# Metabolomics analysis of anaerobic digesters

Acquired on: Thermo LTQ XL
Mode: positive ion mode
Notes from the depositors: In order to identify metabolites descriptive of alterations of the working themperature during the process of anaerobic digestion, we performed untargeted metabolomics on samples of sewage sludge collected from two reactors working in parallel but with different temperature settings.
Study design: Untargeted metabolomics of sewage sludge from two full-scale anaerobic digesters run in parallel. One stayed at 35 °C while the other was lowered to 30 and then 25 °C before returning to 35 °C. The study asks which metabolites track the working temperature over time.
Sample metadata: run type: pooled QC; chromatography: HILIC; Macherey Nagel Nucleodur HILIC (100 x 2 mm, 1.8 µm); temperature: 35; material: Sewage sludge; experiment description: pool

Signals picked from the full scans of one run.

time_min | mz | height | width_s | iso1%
9.83 | 59.060 | 1.4e6 | 4 | -
9.83 | 118.086 | 6.9e5 | 4 | -
9.89 | 164.110 | 5.8e6 | 9 | -
9.96 | 59.060 | 1.6e6 | 12 | -
9.96 | 118.086 | 1.1e6 | 10 | -
9.97 | 324.069 | 1.2e6 | 39 | 6
9.99 | 59.060 | 1.4e6 | 5 | -
9.99 | 118.086 | 9.5e5 | 5 | 3
9.99 | 79.989 | 8.4e5 | 4 | -
9.99 | 176.139 | 6.0e5 | 6 | 4
10.02 | 344.166 | 1.0e6 | 4 | 5
10.03 | 164.110 | 6.9e6 | 9 | 6
10.03 | 59.060 | 1.3e6 | 7 | -
10.06 | 164.110 | 5.6e6 | 4 | 7
10.06 | 118.086 | 1.3e6 | 6 | 2
10.14 | 303.067 | 2.5e7 | 18 | 8
10.14 | 622.154 | 5.0e5 | 11 | 17
10.15 | 320.094 | 1.2e7 | 17 | 8
10.33 | 59.060 | 1.2e6 | 7 | -
10.34 | 164.110 | 6.1e6 | 4 | -
10.39 | 286.114 | 5.9e6 | 68 | 6
10.43 | 59.060 | 1.2e6 | 11 | -
10.43 | 118.086 | 7.1e5 | 4 | -
10.45 | 344.166 | 1.3e6 | 8 | 7
10.46 | 164.110 | 7.5e6 | 10 | 5
10.46 | 64.015 | 4.4e5 | 3 | -
10.48 | 59.060 | 1.4e6 | 5 | -
10.48 | 79.989 | 6.0e5 | 6 | -
10.51 | 325.049 | 1.4e6 | 6 | 5
10.52 | 104.992 | 7.7e6 | 4 | -
10.52 | 64.015 | 4.3e6 | 3 | -
10.52 | 186.995 | 3.0e6 | 3 | -
10.52 | 324.069 | 8.9e5 | 9 | 5
10.52 | 165.013 | 7.4e5 | 3 | -
10.53 | 64.015 | 5.6e6 | 4 | -
10.53 | 308.096 | 4.8e6 | 10 | 6
10.53 | 347.031 | 5.1e5 | 7 | 6
10.55 | 104.992 | 1.8e7 | 3 | -
10.55 | 330.078 | 7.6e5 | 9 | -
10.55 | 120.966 | 6.6e5 | 6 | -
10.58 | 64.015 | 7.9e6 | 3 | -
10.59 | 104.992 | 2.6e7 | 3 | -
10.61 | 186.995 | 1.7e7 | 6 | -
10.61 | 64.015 | 9.2e6 | 3 | -
10.64 | 64.015 | 1.0e7 | 7 | -
10.64 | 104.991 | 7.2e5 | 4 | -
10.67 | 104.992 | 3.4e7 | 6 | 2
10.68 | 239.106 | 6.1e6 | 12 | 4
10.68 | 261.088 | 5.2e6 | 11 | 4
10.68 | 283.070 | 2.7e6 | 10 | 4
10.68 | 365.073 | 1.0e6 | 10 | 9
10.69 | 104.992 | 3.3e7 | 3 | 2
10.72 | 104.992 | 3.8e7 | 3 | 2
10.72 | 186.995 | 2.3e7 | 7 | -
10.72 | 64.015 | 1.2e7 | 5 | 2
10.72 | 165.013 | 3.6e6 | 10 | -
10.74 | 270.001 | 5.8e5 | 30 | 17
10.75 | 64.015 | 9.5e6 | 3 | 2
10.77 | 104.992 | 3.4e7 | 4 | -
10.80 | 104.992 | 3.7e7 | 5 | -
10.80 | 186.995 | 2.3e7 | 29 | 3
10.80 | 268.998 | 1.5e7 | 38 | -
10.80 | 64.015 | 1.1e7 | 8 | -
10.80 | 351.001 | 4.4e6 | 32 | -
10.80 | 433.004 | 1.7e6 | 29 | -
10.85 | 104.992 | 3.2e7 | 3 | -
10.85 | 515.006 | 6.3e5 | 30 | 12
10.90 | 64.015 | 1.2e7 | 6 | -
10.91 | 165.013 | 3.6e6 | 18 | 2
10.91 | 105.042 | 7.8e5 | 10 | -
10.91 | 146.018 | 4.7e5 | 37 | -
10.95 | 64.015 | 9.7e6 | 3 | -
10.97 | 104.992 | 3.1e7 | 4 | -
11.03 | 104.992 | 2.8e7 | 4 | -
11.03 | 64.015 | 9.3e6 | 6 | -
11.07 | 104.992 | 2.6e7 | 5 | -
11.07 | 64.015 | 8.6e6 | 5 | -
11.11 | 104.992 | 2.4e7 | 4 | -
11.11 | 64.015 | 8.7e6 | 5 | -
11.16 | 165.013 | 2.3e6 | 15 | -
11.16 | 120.966 | 1.0e6 | 14 | -
11.17 | 104.992 | 2.3e7 | 4 | -
11.19 | 104.992 | 2.0e7 | 3 | -
11.19 | 64.015 | 7.7e6 | 5 | -
11.22 | 104.992 | 2.1e7 | 4 | -
11.24 | 120.966 | 1.3e6 | 7 | -
11.27 | 64.015 | 8.3e6 | 3 | -
11.27 | 79.989 | 4.4e5 | 14 | -
11.30 | 64.015 | 8.3e6 | 5 | -
11.32 | 104.992 | 1.9e7 | 5 | -
11.33 | 64.015 | 7.0e6 | 4 | -
11.33 | 79.989 | 6.6e5 | 4 | -
11.35 | 104.107 | 1.6e6 | 3 | -
11.35 | 59.060 | 4.5e5 | 8 | -
11.36 | 104.992 | 1.6e7 | 3 | -
11.36 | 186.995 | 8.3e6 | 17 | -
11.38 | 165.013 | 1.7e6 | 10 | -
11.38 | 164.110 | 9.6e5 | 21 | -
11.39 | 104.992 | 1.7e7 | 6 | -
11.40 | 64.015 | 7.3e6 | 6 | -
11.40 | 104.107 | 2.7e6 | 6 | -
11.40 | 284.972 | 5.2e5 | 50 | -
11.43 | 104.992 | 1.5e7 | 3 | -
11.45 | 120.966 | 2.0e6 | 13 | -
11.46 | 79.989 | 8.6e5 | 7 | -
11.48 | 104.107 | 2.7e6 | 7 | -
11.49 | 64.015 | 6.2e6 | 3 | 2
11.49 | 165.013 | 1.4e6 | 9 | -
11.51 | 59.060 | 5.6e5 | 10 | -
11.52 | 64.015 | 6.5e6 | 9 | -
11.55 | 104.107 | 2.6e6 | 11 | -
11.56 | 104.992 | 1.1e7 | 3 | -
11.59 | 120.966 | 2.5e6 | 9 | -
11.59 | 79.989 | 1.2e6 | 8 | -
11.59 | 59.060 | 5.8e5 | 4 | -
11.61 | 104.992 | 1.1e7 | 5 | -
11.61 | 64.015 | 5.9e6 | 5 | -
11.62 | 104.992 | 9.5e6 | 4 | -
11.64 | 164.110 | 1.1e6 | 17 | -
11.65 | 79.989 | 1.2e6 | 4 | -
11.65 | 202.969 | 1.0e6 | 29 | -
11.67 | 104.992 | 9.6e6 | 4 | -
11.67 | 186.995 | 4.3e6 | 23 | -
11.67 | 165.013 | 1.1e6 | 10 | -
11.67 | 59.060 | 6.6e5 | 4 | -
11.68 | 120.966 | 2.3e6 | 4 | 1
11.70 | 104.992 | 9.6e6 | 6 | -
11.70 | 324.069 | 1.7e6 | 108 | -
11.70 | 59.060 | 5.9e5 | 7 | -
11.71 | 64.015 | 5.5e6 | 4 | -
11.71 | 120.966 | 2.5e6 | 10 | -
11.71 | 79.989 | 1.4e6 | 6 | 1
11.75 | 64.015 | 5.4e6 | 6 | -
11.77 | 104.992 | 8.8e6 | 4 | -
11.77 | 104.107 | 1.2e6 | 12 | -
11.78 | 79.989 | 1.2e6 | 4 | -
11.80 | 60.044 | 4.7e5 | 17 | -
11.81 | 104.992 | 8.7e6 | 4 | -
11.81 | 79.989 | 1.5e6 | 11 | -
11.81 | 165.013 | 8.6e5 | 16 | -
11.83 | 64.015 | 4.8e6 | 4 | -
11.84 | 120.966 | 2.3e6 | 6 | -
11.86 | 104.992 | 7.5e6 | 4 | -
11.86 | 64.015 | 5.4e6 | 5 | -
11.86 | 60.044 | 4.7e5 | 6 | -
11.87 | 120.966 | 2.6e6 | 11 | 1
11.89 | 104.992 | 7.3e6 | 4 | -
11.89 | 64.015 | 4.6e6 | 3 | -
11.89 | 59.060 | 7.7e5 | 4 | -
11.92 | 104.992 | 6.6e6 | 4 | -
11.93 | 64.015 | 4.4e6 | 4 | -
11.93 | 79.989 | 1.2e6 | 4 | -
11.96 | 104.992 | 6.3e6 | 4 | -
11.96 | 64.015 | 4.0e6 | 5 | -
11.99 | 104.992 | 5.9e6 | 7 | -
11.99 | 120.966 | 2.1e6 | 4 | -
11.99 | 79.989 | 1.3e6 | 14 | 2
12.05 | 164.110 | 1.6e6 | 28 | -
12.06 | 64.015 | 4.1e6 | 8 | -
12.11 | 64.015 | 4.2e6 | 5 | -
12.12 | 164.110 | 1.8e6 | 11 | -
12.14 | 64.015 | 4.0e6 | 3 | -
12.14 | 120.966 | 2.0e6 | 12 | -
12.15 | 59.060 | 1.0e6 | 4 | -
12.16 | 64.015 | 3.8e6 | 4 | -
12.16 | 79.989 | 1.4e6 | 10 | -
12.18 | 60.044 | 5.0e5 | 6 | -
12.24 | 104.992 | 4.1e6 | 5 | -
12.24 | 64.015 | 3.7e6 | 6 | -
12.28 | 64.015 | 3.9e6 | 4 | -
12.28 | 104.992 | 3.8e6 | 4 | -
12.28 | 164.110 | 1.9e6 | 5 | 3
12.28 | 120.966 | 1.7e6 | 5 | -
12.30 | 60.044 | 5.6e5 | 7 | -
12.31 | 104.992 | 3.7e6 | 4 | -
12.33 | 64.015 | 3.3e6 | 7 | -
12.34 | 120.966 | 1.7e6 | 11 | -
12.36 | 64.015 | 3.4e6 | 6 | -
12.42 | 164.110 | 2.2e6 | 8 | -
12.42 | 59.060 | 1.2e6 | 4 | -
12.42 | 60.044 | 5.4e5 | 4 | -
12.44 | 59.060 | 1.1e6 | 6 | -
12.47 | 286.114 | 4.6e6 | 132 | 6
12.47 | 64.015 | 3.4e6 | 7 | -
12.47 | 104.992 | 3.0e6 | 3 | -
12.47 | 120.966 | 1.6e6 | 4 | 1
12.47 | 59.060 | 1.4e6 | 8 | -
12.47 | 79.989 | 1.3e6 | 4 | -
12.47 | 60.044 | 5.8e5 | 4 | -
12.50 | 104.992 | 2.7e6 | 5 | -
12.53 | 79.989 | 1.2e6 | 4 | -
12.55 | 120.966 | 1.4e6 | 6 | -
12.58 | 164.110 | 2.7e6 | 14 | -
12.58 | 79.989 | 1.1e6 | 3 | -
12.59 | 64.015 | 3.1e6 | 7 | -
12.59 | 104.992 | 2.4e6 | 5 | -
12.64 | 79.989 | 1.3e6 | 8 | -
12.65 | 64.015 | 3.1e6 | 4 | -
12.65 | 104.992 | 2.3e6 | 4 | -
12.65 | 60.044 | 6.6e5 | 17 | -
